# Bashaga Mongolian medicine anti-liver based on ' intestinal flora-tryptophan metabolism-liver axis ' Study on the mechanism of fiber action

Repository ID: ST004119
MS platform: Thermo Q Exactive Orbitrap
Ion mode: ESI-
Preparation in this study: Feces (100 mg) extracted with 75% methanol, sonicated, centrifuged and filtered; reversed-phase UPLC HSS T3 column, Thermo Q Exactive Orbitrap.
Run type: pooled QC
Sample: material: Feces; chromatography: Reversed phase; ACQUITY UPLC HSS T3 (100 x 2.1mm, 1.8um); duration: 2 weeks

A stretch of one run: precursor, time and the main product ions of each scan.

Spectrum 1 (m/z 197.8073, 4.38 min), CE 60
strong (>30%): 162.8379
medium (5-30%): 160.8409 61.9868
weak (<5%): 79.9214 153.0391

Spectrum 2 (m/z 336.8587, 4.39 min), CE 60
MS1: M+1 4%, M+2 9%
strong (>30%): 92.3407 150.8357 85.7713 165.5948 67.8622 56.5875 130.8084 155.6783 56.5016

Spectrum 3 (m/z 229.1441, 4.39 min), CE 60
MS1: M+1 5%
strong (>30%): 175.2230 114.0838 167.1433 61.9871

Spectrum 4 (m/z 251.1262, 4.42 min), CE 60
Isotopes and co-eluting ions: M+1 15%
strong (>30%): 92.3448 183.1380 64.2494 60.7046 198.9453

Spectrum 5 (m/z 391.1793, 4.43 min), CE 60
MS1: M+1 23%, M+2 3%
strong (>30%): 80.9637
medium (5-30%): 79.9559 65.0219 154.0369 304.1952 78.9576

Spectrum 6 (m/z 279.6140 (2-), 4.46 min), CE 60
strong (>30%): 96.9587 79.9559
medium (5-30%): 92.3400 126.9036 520.8755 443.7510 374.8565 63.8477 221.2827 138.2710

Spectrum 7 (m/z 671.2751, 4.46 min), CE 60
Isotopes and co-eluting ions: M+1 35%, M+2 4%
strong (>30%): 80.9637
medium (5-30%): 590.4672 129.9765 608.8377 542.8137 110.0159 138.1291 594.1826

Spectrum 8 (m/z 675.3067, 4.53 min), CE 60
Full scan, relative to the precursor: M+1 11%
strong (>30%): 92.3409 160.2901 195.8867 163.6156 252.1839 115.7068 92.3456 117.0779 92.7780 60.2301

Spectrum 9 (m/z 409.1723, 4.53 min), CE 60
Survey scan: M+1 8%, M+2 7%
strong (>30%): 80.9637
medium (5-30%): 96.9589 305.8929 260.0034

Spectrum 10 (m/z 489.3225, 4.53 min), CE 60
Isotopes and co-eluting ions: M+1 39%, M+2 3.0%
strong (>30%): 83.0489 184.8527 151.0040 137.0134 146.8692 120.0023

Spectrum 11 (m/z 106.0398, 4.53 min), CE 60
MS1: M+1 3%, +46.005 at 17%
strong (>30%): 65.0132 65.9969
medium (5-30%): 80.1105 86.0267

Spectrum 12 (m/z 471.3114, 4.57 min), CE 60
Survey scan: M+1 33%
strong (>30%): 92.3419 96.9583 157.2369 160.8592 207.5433 106.6195 64.4840 107.6840 77.3409

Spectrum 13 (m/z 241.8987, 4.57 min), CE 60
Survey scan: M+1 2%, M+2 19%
strong (>30%): 103.9189
medium (5-30%): 61.9870

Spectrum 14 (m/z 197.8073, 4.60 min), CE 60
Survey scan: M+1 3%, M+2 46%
strong (>30%): 162.8381 160.8409
medium (5-30%): 61.9869
weak (<5%): 157.1862 79.0521 146.1361 76.9245

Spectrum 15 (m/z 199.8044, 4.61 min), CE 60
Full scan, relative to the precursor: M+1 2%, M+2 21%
strong (>30%): 164.8352 162.8380
medium (5-30%): 61.9869 104.9454 196.9828 75.0094 117.0509

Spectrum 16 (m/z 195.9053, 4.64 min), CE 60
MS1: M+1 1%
strong (>30%): 103.9189
medium (5-30%): 61.9869 160.8411

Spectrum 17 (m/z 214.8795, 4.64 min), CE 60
strong (>30%): 122.8929 61.9870
medium (5-30%): 144.0079

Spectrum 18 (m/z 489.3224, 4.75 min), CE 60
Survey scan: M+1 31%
strong (>30%): 239.3553 183.7630 67.5141 50.8894 201.9048 67.0133 62.1017

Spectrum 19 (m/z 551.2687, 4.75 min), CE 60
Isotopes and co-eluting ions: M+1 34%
strong (>30%): 79.9559 96.9587
medium (5-30%): 95.9508 230.0043 309.9202 534.4655 325.3325 527.2781

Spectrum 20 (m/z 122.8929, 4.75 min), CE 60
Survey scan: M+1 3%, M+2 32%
strong (>30%): 59.9837 99.6103 74.7961 57.7389 63.5125

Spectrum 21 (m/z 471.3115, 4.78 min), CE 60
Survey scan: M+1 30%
strong (>30%): 96.9586
medium (5-30%): 170.9504 434.1150 61.0646

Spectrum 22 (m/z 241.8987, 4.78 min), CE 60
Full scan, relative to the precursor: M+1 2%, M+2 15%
strong (>30%): 103.9189
medium (5-30%): 61.9869

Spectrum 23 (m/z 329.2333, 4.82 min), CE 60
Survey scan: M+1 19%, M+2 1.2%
strong (>30%): 191.5604 92.3453 94.3354 256.2468 310.5158 92.3404 51.5705 50.9351

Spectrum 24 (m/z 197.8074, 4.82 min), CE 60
strong (>30%): 162.8380 160.8410
medium (5-30%): 61.9868
weak (<5%): 104.9198 168.0101 110.0682

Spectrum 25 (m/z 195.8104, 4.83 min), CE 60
strong (>30%): 103.9189 160.8410
medium (5-30%): 61.9869

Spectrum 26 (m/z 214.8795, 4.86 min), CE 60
strong (>30%): 122.8929 61.9869
medium (5-30%): 144.0079

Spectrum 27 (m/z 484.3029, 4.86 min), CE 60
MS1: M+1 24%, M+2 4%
strong (>30%): 61.9870

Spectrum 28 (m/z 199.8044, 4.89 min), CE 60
strong (>30%): 164.8352 162.8380
medium (5-30%): 61.9870 90.3949 175.4039 155.2657 162.2692 126.2599
weak (<5%): 92.3447 91.3726

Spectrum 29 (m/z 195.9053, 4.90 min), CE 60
strong (>30%): 103.9189 160.8412
medium (5-30%): 61.9870

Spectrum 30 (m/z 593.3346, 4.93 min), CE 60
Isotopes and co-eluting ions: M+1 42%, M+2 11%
strong (>30%): 320.2787 305.7526 93.9282 55.9199 160.0069 67.0864

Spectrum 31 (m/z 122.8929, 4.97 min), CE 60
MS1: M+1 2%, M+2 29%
strong (>30%): 92.3405 92.3459
medium (5-30%): 74.0905 82.4331 108.7386 61.8328 53.2842

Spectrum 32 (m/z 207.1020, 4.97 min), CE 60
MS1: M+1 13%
strong (>30%): 61.9868
medium (5-30%): 149.0596 177.0551 136.9529 81.0331 51.0131

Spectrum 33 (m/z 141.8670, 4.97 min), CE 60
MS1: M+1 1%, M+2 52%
strong (>30%): 69.7152 136.3286 85.9323 89.4514 90.9182 63.2880

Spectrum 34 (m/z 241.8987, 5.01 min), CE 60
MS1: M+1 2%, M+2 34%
strong (>30%): 103.9189
medium (5-30%): 61.9869
weak (<5%): 104.9192

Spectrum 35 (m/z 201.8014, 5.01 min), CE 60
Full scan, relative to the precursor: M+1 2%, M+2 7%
strong (>30%): 164.8353
medium (5-30%): 166.8321 139.2472 190.3899 62.3950 67.5965 66.7420 54.1896

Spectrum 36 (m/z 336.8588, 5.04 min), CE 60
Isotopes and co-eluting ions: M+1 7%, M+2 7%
strong (>30%): 61.9866 153.1232 176.1296 276.0263 170.9279 201.7800 150.0130

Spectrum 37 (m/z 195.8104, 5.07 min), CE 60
strong (>30%): 103.9189 160.8410
medium (5-30%): 61.9869

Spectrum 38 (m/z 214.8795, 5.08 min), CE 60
strong (>30%): 122.8929 61.9869
medium (5-30%): 144.0080

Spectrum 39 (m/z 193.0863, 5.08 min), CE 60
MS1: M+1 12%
strong (>30%): 61.9868 177.0549 101.9238
medium (5-30%): 77.8845 150.9762

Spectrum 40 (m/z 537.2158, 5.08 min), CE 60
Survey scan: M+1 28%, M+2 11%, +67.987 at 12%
strong (>30%): 96.9588
medium (5-30%): 79.9558 61.9869 151.0942 75.0731

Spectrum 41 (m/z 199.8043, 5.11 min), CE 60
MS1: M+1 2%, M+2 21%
strong (>30%): 162.8380 164.8353
medium (5-30%): 188.4662 61.2715 78.6588 56.5811 166.7975 91.6601 77.8275 88.5372

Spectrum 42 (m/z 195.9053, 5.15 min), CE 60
strong (>30%): 103.9188 160.8410
medium (5-30%): 61.9869

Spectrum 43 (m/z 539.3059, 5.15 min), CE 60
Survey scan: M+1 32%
strong (>30%): 96.9587
medium (5-30%): 79.9562 255.8394 152.8978 73.9614 201.9595 120.9314 60.0597

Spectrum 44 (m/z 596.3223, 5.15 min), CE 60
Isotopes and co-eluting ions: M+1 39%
strong (>30%): 132.0444 160.0400 281.9552 220.9463 210.9440 277.0403

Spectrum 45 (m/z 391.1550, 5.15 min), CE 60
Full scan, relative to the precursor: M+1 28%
strong (>30%): 92.3424
medium (5-30%): 315.0130 172.5605 77.1475 60.5153 67.2325

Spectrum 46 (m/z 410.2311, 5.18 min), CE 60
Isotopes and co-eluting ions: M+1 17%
strong (>30%): 78.9576
medium (5-30%): 71.0327 328.8010 53.9943

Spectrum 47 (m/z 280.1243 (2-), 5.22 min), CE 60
strong (>30%): 96.9587
medium (5-30%): 92.3433 126.9033 516.9496 79.9558 503.9546 203.6253 154.3822 406.8632 220.1498

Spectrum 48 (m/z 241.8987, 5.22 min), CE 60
strong (>30%): 103.9189
medium (5-30%): 61.9869

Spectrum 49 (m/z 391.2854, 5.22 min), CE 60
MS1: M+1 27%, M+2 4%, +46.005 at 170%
strong (>30%): 391.2846
medium (5-30%): 61.9868 102.1268 126.8335

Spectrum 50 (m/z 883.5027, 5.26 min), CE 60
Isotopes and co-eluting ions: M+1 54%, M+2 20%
strong (>30%): 496.8196 487.1581 465.1336 647.0472 647.6753 93.9371 212.8935 159.0499

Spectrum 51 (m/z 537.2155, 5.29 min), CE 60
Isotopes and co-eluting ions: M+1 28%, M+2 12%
strong (>30%): 96.9587
medium (5-30%): 79.9558 95.9506 103.9192 445.2040 520.9529 78.9139
weak (<5%): 398.8835 189.8171 163.8652

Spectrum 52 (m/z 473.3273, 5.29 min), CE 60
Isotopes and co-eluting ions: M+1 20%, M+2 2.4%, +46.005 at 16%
strong (>30%): 92.3428
medium (5-30%): 155.4352 320.7242 130.4091 143.6458 62.4831 55.6347

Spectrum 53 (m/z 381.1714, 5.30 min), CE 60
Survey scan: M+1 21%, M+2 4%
strong (>30%): 79.9559
medium (5-30%): 80.9636 182.9933 185.7773
weak (<5%): 101.0047 81.1107

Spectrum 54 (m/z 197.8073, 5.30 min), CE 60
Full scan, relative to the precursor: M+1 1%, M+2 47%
strong (>30%): 162.8380 160.8413
medium (5-30%): 61.9870
weak (<5%): 51.0636

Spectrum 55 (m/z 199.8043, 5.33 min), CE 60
strong (>30%): 164.8351 162.8382
weak (<5%): 61.9869 64.8827

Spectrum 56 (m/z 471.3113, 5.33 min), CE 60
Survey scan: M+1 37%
strong (>30%): 96.9585 294.1994 462.7163 52.9114

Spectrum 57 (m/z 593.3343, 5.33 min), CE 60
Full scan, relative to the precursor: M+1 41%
strong (>30%): 520.9860 431.7897 154.9713 148.0954 66.0099

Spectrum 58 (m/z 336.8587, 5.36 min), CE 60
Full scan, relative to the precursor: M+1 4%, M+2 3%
strong (>30%): 87.9238 102.9474 58.9575 64.0682

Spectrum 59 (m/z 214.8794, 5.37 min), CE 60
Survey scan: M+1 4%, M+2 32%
strong (>30%): 122.8929 61.9869
medium (5-30%): 144.0081

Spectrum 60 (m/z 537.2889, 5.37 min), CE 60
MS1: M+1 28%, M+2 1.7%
strong (>30%): 96.9586 79.9559
medium (5-30%): 95.9511
weak (<5%): 80.9636 537.2931 381.3427 343.9757 347.9454 129.0806 95.9459

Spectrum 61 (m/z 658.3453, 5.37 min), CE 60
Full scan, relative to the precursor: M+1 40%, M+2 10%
strong (>30%): 61.9869

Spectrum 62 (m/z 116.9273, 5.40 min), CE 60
strong (>30%): 99.9244
medium (5-30%): 116.9272
weak (<5%): 100.9247 74.0678

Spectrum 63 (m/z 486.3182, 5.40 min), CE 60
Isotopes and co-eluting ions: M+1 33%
strong (>30%): 61.9870
medium (5-30%): 165.1160 174.1682 365.0532 294.9376

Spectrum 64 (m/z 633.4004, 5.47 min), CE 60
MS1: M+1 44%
strong (>30%): 199.8698 228.2342 75.0072 447.1663 69.9341 57.0627

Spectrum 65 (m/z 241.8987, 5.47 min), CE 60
strong (>30%): 103.9189
medium (5-30%): 61.9869

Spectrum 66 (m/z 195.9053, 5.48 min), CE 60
strong (>30%): 160.8409 103.9188
medium (5-30%): 61.9870

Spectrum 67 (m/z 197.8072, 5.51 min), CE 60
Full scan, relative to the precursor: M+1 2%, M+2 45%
strong (>30%): 162.8381 160.8412
medium (5-30%): 61.9868
weak (<5%): 103.9190

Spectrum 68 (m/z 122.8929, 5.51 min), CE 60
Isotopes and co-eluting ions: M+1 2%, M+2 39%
strong (>30%): 92.3398 92.3445 94.2904 95.0985 94.6519 53.2271

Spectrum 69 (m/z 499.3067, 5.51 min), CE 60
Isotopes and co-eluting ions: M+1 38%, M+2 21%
strong (>30%): 134.0339 376.9158 390.8727 205.7818 85.9400 63.8998

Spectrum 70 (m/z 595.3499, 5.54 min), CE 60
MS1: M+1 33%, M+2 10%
strong (>30%): 542.4797 190.1387 266.9135 52.9253

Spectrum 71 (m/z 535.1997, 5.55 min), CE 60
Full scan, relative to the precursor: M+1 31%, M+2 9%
strong (>30%): 390.3482 190.1513 138.9118 83.9726

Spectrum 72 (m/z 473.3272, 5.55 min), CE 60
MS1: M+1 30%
strong (>30%): 61.9869 421.6612 468.8822 152.0564 267.9422 178.8205 56.0543 51.0635

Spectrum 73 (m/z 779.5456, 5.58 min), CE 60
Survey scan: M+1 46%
strong (>30%): 92.3437 465.0935 85.7448 154.2898 179.8120 62.7852 64.6010 69.2893

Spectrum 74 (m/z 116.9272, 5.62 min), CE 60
strong (>30%): 99.9244
medium (5-30%): 116.9271 100.9245
weak (<5%): 92.3429

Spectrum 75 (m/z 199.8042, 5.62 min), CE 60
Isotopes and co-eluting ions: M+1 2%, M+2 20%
strong (>30%): 164.8350 162.8381
medium (5-30%): 92.3412
weak (<5%): 61.9868 92.3462 62.6997 59.6111 98.3189 53.7430

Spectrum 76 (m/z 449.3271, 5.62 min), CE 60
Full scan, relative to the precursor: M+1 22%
strong (>30%): 243.4801 338.0143 88.2270 99.7867 92.3445 88.8471 119.1258 56.0097 73.6485 54.8086

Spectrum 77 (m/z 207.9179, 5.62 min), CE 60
strong (>30%): 61.9869
medium (5-30%): 145.3766 184.2495 117.6926 52.2369 53.7330

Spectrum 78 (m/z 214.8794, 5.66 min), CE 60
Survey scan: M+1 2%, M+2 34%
strong (>30%): 122.8929 61.9869
medium (5-30%): 144.0080

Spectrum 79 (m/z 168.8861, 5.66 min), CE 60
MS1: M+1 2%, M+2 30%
strong (>30%): 122.8930 61.9869
medium (5-30%): 146.3209 90.3454
weak (<5%): 129.1881 51.6045 53.0320

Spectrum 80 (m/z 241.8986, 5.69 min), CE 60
strong (>30%): 103.9189
medium (5-30%): 61.9869

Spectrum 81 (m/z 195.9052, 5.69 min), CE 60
strong (>30%): 103.9188 160.8411
medium (5-30%): 61.9869

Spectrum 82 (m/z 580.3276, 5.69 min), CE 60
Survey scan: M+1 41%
strong (>30%): 116.0493 144.0444
medium (5-30%): 491.6556 428.0049 87.9892 387.2484 384.2541 166.8893 81.9139 56.9900

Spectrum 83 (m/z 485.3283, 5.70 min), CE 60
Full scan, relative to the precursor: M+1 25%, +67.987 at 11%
strong (>30%): 78.9575
medium (5-30%): 471.6980 337.3496 127.1418 56.0737

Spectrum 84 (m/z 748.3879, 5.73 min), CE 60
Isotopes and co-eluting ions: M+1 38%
strong (>30%): 78.9576
medium (5-30%): 385.8107 586.6546 404.3999 418.8336
weak (<5%): 388.9595 55.0728

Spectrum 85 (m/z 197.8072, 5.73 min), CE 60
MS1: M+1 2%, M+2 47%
strong (>30%): 162.8381 160.8414
medium (5-30%): 61.9869
weak (<5%): 117.1098 162.8012 162.2120

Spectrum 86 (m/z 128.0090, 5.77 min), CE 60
strong (>30%): 92.3429
medium (5-30%): 122.9359 108.5152 69.9594 121.2980 105.2137 55.4866 75.3018 68.8469

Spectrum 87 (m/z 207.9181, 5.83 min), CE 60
strong (>30%): 61.9870
medium (5-30%): 92.3437 54.3014 155.9016 62.7109 74.7503 60.3540 56.2079 52.1410

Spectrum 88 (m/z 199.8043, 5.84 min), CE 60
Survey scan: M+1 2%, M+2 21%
strong (>30%): 162.8381 164.8353
medium (5-30%): 61.9870
weak (<5%): 98.1265 90.1090 53.0130

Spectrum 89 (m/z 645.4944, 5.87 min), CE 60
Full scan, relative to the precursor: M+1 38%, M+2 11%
strong (>30%): 62.7662 446.2417 77.5029 80.6972 109.0750 88.7320 52.0629

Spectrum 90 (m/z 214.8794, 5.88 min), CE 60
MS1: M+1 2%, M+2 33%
strong (>30%): 122.8929 61.9869
medium (5-30%): 144.0079

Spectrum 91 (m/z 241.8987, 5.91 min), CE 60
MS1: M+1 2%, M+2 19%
strong (>30%): 103.9188
medium (5-30%): 61.9869

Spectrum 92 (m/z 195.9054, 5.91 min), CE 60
strong (>30%): 103.9188 160.8410
medium (5-30%): 61.9869

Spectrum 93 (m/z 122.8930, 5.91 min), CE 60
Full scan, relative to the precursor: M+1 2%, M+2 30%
strong (>30%): 118.3310 62.8986 91.7609 77.3770 56.1128 60.4698

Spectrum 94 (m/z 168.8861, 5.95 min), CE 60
strong (>30%): 61.9869 122.8930
weak (<5%): 106.4117 130.1968 70.2091 141.5798

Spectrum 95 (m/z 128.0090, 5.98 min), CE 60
strong (>30%): 92.3401 92.3451 70.9967 50.0338 60.8703 116.4061 79.8550 61.7123 70.5944 59.9369

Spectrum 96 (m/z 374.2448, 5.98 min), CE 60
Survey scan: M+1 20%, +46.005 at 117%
strong (>30%): 232.1091 374.2444 148.0504 148.9385 92.0585 64.0176

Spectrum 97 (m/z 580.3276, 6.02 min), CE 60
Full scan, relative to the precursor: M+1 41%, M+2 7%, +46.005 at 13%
strong (>30%): 116.0491 144.0444
medium (5-30%): 520.9225 160.9619 527.0869 258.7820 55.0291 70.9401

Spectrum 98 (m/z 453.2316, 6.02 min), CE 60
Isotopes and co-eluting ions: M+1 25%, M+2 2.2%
strong (>30%): 96.9587
medium (5-30%): 79.9558
weak (<5%): 285.9933 203.7924 374.7543 189.8652 78.9575 431.2718 203.1458 269.0422

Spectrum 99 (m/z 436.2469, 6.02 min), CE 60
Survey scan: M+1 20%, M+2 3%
strong (>30%): 78.9576 92.3403 92.3459
medium (5-30%): 89.4701 72.6804 73.3251

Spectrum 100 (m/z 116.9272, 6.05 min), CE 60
strong (>30%): 99.9244
medium (5-30%): 116.9273 100.9244

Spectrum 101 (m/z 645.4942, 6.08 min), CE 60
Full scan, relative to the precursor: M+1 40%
strong (>30%): 273.1417 625.6526 150.0307 105.0094 127.1184

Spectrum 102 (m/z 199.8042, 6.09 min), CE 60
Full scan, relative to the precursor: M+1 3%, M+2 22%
strong (>30%): 162.8382 164.8351
medium (5-30%): 61.9867 102.9589
weak (<5%): 179.1385 58.0347

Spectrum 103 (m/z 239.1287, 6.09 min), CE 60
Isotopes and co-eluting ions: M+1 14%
strong (>30%): 101.9235
medium (5-30%): 139.0392 61.9868 95.0488 152.0452 73.9748 70.9667 176.0076 184.8878

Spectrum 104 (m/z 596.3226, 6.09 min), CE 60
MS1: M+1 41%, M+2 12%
strong (>30%): 160.0400 121.1433 132.0446 92.0443 68.9474 84.0465

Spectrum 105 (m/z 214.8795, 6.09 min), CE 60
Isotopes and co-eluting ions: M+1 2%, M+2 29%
strong (>30%): 122.8929 61.9869
medium (5-30%): 144.0081
weak (<5%): 123.8930

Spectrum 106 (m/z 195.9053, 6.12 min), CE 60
strong (>30%): 160.8410 103.9188
medium (5-30%): 61.9869

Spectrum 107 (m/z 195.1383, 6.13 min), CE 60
strong (>30%): 103.9188 160.8410
medium (5-30%): 61.9869

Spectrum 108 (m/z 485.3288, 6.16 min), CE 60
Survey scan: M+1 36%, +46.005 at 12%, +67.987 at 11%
strong (>30%): 90.1597 147.4225 65.9439 81.4547 182.7322 59.4704 64.8104

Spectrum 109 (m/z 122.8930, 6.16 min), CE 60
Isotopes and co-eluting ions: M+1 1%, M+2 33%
strong (>30%): 97.9619 77.1289 104.0878 62.6346

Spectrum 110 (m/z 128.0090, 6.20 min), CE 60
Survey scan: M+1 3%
strong (>30%): 92.3420 95.0982 70.7832 57.3331 58.2400 50.1584 59.1033

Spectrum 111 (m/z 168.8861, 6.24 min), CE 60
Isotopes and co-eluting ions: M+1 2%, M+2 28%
strong (>30%): 122.8928 61.9870
medium (5-30%): 108.0832 158.2315 103.5269 73.7323

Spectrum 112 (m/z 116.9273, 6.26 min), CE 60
strong (>30%): 99.9243
medium (5-30%): 116.9271 100.9246

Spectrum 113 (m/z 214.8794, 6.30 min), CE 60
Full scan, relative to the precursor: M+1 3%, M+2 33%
strong (>30%): 122.8929 61.9869
medium (5-30%): 144.0079

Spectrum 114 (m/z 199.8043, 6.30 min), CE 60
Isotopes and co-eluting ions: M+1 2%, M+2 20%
strong (>30%): 162.8379 164.8352
medium (5-30%): 61.9869
weak (<5%): 182.0736 85.0230

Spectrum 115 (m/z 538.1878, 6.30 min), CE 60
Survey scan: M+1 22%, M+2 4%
strong (>30%): 78.9576
medium (5-30%): 96.9586 79.9556 505.7104 62.9626 61.9869 177.1724

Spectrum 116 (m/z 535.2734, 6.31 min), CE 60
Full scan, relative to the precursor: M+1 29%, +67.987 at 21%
strong (>30%): 79.9559 95.9508 96.9588
medium (5-30%): 83.0487 214.9529 50.0730

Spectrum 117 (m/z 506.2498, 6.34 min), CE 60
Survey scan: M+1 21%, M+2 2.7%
strong (>30%): 78.9578
medium (5-30%): 173.0226 286.7262 378.3090

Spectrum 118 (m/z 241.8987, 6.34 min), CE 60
strong (>30%): 103.9189
medium (5-30%): 61.9869
weak (<5%): 92.3429
